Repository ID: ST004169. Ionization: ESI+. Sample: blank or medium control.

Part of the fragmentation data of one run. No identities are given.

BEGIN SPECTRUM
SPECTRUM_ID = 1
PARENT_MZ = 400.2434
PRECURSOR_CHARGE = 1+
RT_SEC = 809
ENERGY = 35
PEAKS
> 145.0863;13%
> 193.1340;100%
> 292.2348;10%
> 313.1748;10%
> 360.2386;9%
> 365.2130;10%
END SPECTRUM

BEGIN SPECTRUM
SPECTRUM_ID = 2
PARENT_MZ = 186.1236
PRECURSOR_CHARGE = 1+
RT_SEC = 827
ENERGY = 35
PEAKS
> 52.0562;1%
> 81.0705;2%
> 82.0652;1%
> 85.0656;1%
> 121.9665;2%
> 123.1174;2%
> 140.1183;1%
> 144.9825;1%
> 151.0756;1%
> 186.1242;100%
END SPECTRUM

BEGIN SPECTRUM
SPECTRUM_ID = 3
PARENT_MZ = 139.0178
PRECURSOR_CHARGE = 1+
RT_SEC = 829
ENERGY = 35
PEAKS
> 56.9656;100%
> 64.9918;11%
> 93.0702;14%
> 97.0652;11%
> 98.0971;19%
> 121.0404;29%
> 121.0768;15%
END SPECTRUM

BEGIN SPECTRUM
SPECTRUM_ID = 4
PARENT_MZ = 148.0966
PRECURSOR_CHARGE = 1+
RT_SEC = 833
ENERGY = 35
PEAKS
> 60.0507;14%
> 88.0763;18%
> 107.0609;21%
> 144.9335;16%
> 148.0971;100%
END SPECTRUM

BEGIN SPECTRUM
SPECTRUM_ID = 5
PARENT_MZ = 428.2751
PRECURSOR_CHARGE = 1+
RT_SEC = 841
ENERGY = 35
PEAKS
> 96.0445;78%
> 127.9575;82%
> 177.2281;83%
> 351.7964;100%
END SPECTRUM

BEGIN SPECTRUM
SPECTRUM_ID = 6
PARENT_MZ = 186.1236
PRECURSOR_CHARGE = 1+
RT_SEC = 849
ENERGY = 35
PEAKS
> 70.0205;1%
> 81.0706;2%
> 88.0563;1%
> 121.9665;2%
> 123.0806;1%
> 128.9536;5%
> 133.1018;1%
> 151.0755;1%
> 170.1179;1%
> 186.1242;100%
END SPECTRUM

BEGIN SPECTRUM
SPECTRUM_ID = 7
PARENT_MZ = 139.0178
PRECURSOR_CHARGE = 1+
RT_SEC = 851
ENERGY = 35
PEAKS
> 51.9114;10%
> 56.9656;100%
> 77.8968;12%
> 95.0248;16%
> 97.0654;21%
> 98.0974;20%
> 121.0400;25%
> 129.8891;13%
END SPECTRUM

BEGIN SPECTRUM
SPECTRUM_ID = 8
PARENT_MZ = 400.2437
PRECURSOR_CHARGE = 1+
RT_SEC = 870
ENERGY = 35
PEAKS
> 80.0442;8%
> 117.1448;9%
> 117.9402;9%
> 145.0866;16%
> 177.9924;9%
> 187.8392;8%
> 193.1333;100%
> 313.1770;18%
END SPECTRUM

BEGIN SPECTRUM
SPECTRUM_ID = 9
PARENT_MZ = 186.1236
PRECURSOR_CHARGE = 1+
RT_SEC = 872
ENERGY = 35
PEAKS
> 81.0704;2%
> 123.0812;2%
> 123.1176;2%
> 140.1185;1%
> 151.0754;2%
> 178.2209;1%
> 186.1242;100%
END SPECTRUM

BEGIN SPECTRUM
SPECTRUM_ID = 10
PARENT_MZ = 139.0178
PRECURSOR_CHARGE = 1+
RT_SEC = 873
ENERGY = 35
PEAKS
> 56.9655;100%
> 95.0247;31%
> 97.0650;12%
> 97.0766;15%
> 98.0968;13%
> 111.0565;15%
> 121.0403;31%
> 125.1548;12%
END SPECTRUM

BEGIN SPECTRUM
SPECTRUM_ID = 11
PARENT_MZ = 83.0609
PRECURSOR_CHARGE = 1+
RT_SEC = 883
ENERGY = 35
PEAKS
> 52.0043;2%
> 52.4038;2%
> 56.9978;2%
> 57.5619;2%
> 79.6559;2%
> 83.0610;100%
END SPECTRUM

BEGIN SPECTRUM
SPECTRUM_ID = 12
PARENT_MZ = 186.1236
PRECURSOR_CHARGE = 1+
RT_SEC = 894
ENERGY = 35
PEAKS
> 81.0706;3%
> 82.0654;1%
> 113.9356;1%
> 121.9663;2%
> 123.1172;3%
> 128.9543;1%
> 132.1693;1%
> 133.1524;1%
> 168.1022;1%
> 186.1242;100%
END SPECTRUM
